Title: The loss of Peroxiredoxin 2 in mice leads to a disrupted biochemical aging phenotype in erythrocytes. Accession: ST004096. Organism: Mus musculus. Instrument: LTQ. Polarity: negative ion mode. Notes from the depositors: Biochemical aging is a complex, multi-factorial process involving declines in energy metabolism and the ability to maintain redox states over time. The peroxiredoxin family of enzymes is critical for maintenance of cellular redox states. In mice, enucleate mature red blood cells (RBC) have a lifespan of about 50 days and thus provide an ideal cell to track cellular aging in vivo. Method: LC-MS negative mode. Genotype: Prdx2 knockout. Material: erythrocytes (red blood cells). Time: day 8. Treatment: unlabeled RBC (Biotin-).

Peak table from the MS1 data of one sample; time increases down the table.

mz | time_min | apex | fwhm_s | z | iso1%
457.1 | 4.54 | 7.7e3 | 3 | 1 | 41
343.1 | 4.54 | 1.6e3 | 2 | - | -
394.5 | 4.54 | 1.3e3 | 4 | - | -
308.2 | 4.54 | 1.3e3 | 5 | - | -
399.5 | 4.54 | 1.1e3 | 5 | - | -
607.7 | 4.54 | 1.1e3 | 5 | - | -
482.6 | 4.54 | 1.0e3 | 7 | - | -
513.2 | 4.54 | 1.0e3 | 4 | - | -
578.0 | 4.55 | 3.6e3 | 7 | - | -
392.5 | 4.55 | 2.2e3 | 8 | - | -
597.3 | 4.55 | 1.5e3 | 2 | - | -
501.5 | 4.55 | 1.4e3 | 8 | - | -
412.8 | 4.55 | 1.4e3 | 5 | - | -
390.0 | 4.55 | 1.2e3 | 4 | - | -
450.6 | 4.55 | 1.0e3 | 2 | - | -
524.4 | 4.56 | 1.9e3 | 5 | - | -
546.4 | 4.56 | 1.8e3 | 2 | - | -
579.7 | 4.56 | 1.2e3 | 5 | - | -
442.5 | 4.56 | 1.0e3 | 2 | - | -
683.6 | 4.56 | 1.0e3 | 4 | - | -
328.0 | 4.56 | 1.0e3 | 3 | - | -
341.2 | 4.56 | 2.3e3 | 2 | - | -
370.3 | 4.56 | 1.4e3 | 4 | - | -
484.7 | 4.56 | 1.3e3 | 6 | - | -
309.3 | 4.56 | 1.2e3 | 5 | - | -
463.4 | 4.56 | 1.2e3 | 4 | - | -
325.7 | 4.56 | 1.2e3 | 3 | - | -
612.6 | 4.56 | 1.1e3 | 5 | - | -
395.7 | 4.56 | 1.0e3 | 3 | - | -
174.3 | 4.57 | 9.3e3 | 2 | - | -
325.2 | 4.57 | 1.2e3 | 9 | - | -
365.9 | 4.57 | 1.1e3 | 5 | - | -
414.1 | 4.57 | 1.1e3 | 5 | - | -
338.6 | 4.57 | 1.1e3 | 5 | - | -
323.2 | 4.57 | 1.0e3 | 2 | - | -
462.1 | 4.58 | 1.8e3 | 5 | - | -
378.7 | 4.58 | 1.4e3 | 10 | - | -
471.0 | 4.58 | 1.4e3 | 4 | - | -
434.0 | 4.58 | 1.4e3 | 4 | - | -
515.3 | 4.58 | 1.3e3 | 5 | - | -
406.8 | 4.58 | 1.2e3 | 3 | - | -
539.1 | 4.58 | 1.2e3 | 4 | - | -
625.5 | 4.58 | 1.1e3 | 7 | - | -
662.2 | 4.58 | 1.0e3 | 2 | - | -
569.3 | 4.58 | 1.0e3 | 7 | - | -
704.8 | 4.59 | 1.7e3 | 1 | - | -
331.5 | 4.59 | 1.4e3 | 7 | - | -
415.8 | 4.59 | 1.3e3 | 2 | - | -
397.8 | 4.59 | 1.2e3 | 1 | - | -
586.0 | 4.60 | 2.1e3 | 10 | - | -
477.6 | 4.60 | 1.5e3 | 8 | - | -
434.6 | 4.60 | 1.4e3 | 3 | - | -
424.4 | 4.60 | 1.3e3 | 2 | - | -
631.1 | 4.60 | 1.2e3 | 3 | - | -
513.6 | 4.60 | 1.2e3 | 5 | - | -
396.9 | 4.60 | 1.1e3 | 5 | - | -
420.7 | 4.60 | 1.1e3 | 4 | - | -
239.0 | 4.60 | 3.4e3 | 5 | - | -
417.3 | 4.60 | 2.7e3 | 5 | - | -
502.3 | 4.60 | 2.2e3 | 15 | - | -
476.1 | 4.60 | 2.0e3 | 3 | - | -
367.6 | 4.60 | 1.5e3 | 10 | - | -
486.1 | 4.60 | 1.2e3 | 4 | - | -
566.4 | 4.60 | 1.0e3 | 2 | - | -
311.2 | 4.61 | 4.3e3 | 3 | - | -
228.2 | 4.61 | 2.8e3 | 3 | - | -
407.6 | 4.61 | 1.7e3 | 6 | - | -
242.2 | 4.61 | 1.7e3 | 3 | - | -
427.8 | 4.61 | 1.5e3 | 4 | - | -
272.5 | 4.61 | 1.5e3 | 7 | - | -
633.3 | 4.61 | 1.4e3 | 7 | - | -
491.7 | 4.61 | 1.2e3 | 4 | - | -
443.6 | 4.61 | 1.2e3 | 3 | - | -
544.4 | 4.61 | 1.0e3 | 3 | - | -
655.4 | 4.61 | 1.0e3 | 3 | - | -
212.2 | 4.62 | 6.0e3 | 3 | - | -
178.4 | 4.62 | 3.6e3 | 3 | - | -
418.7 | 4.62 | 2.9e3 | 5 | - | -
673.0 | 4.62 | 2.9e3 | 3 | 1 | 46
316.5 | 4.62 | 2.9e3 | 6 | - | -
546.2 | 4.62 | 2.6e3 | 3 | - | -
314.7 | 4.62 | 2.2e3 | 7 | - | -
492.5 | 4.62 | 1.7e3 | 3 | - | -
538.5 | 4.62 | 1.7e3 | 3 | - | -
445.8 | 4.62 | 1.1e3 | 9 | - | -
248.0 | 4.62 | 1.0e3 | 4 | - | -
262.1 | 4.63 | 2.9e3 | 2 | - | -
264.3 | 4.63 | 2.3e3 | 7 | - | -
271.2 | 4.63 | 2.2e3 | 3 | - | -
343.2 | 4.63 | 1.8e3 | 2 | - | -
455.7 | 4.63 | 1.3e3 | 4 | - | -
505.7 | 4.63 | 1.2e3 | 5 | - | -
352.3 | 4.63 | 1.2e3 | 7 | - | -
433.6 | 4.63 | 1.1e3 | 3 | - | -
672.3 | 4.63 | 1.1e3 | 8 | - | -
351.3 | 4.63 | 1.1e3 | 8 | - | -
307.1 | 4.63 | 1.1e3 | 2 | - | -
409.6 | 4.63 | 1.1e3 | 3 | - | -
305.5 | 4.63 | 1.1e3 | 3 | - | -
508.3 | 4.63 | 1.0e3 | 3 | - | -
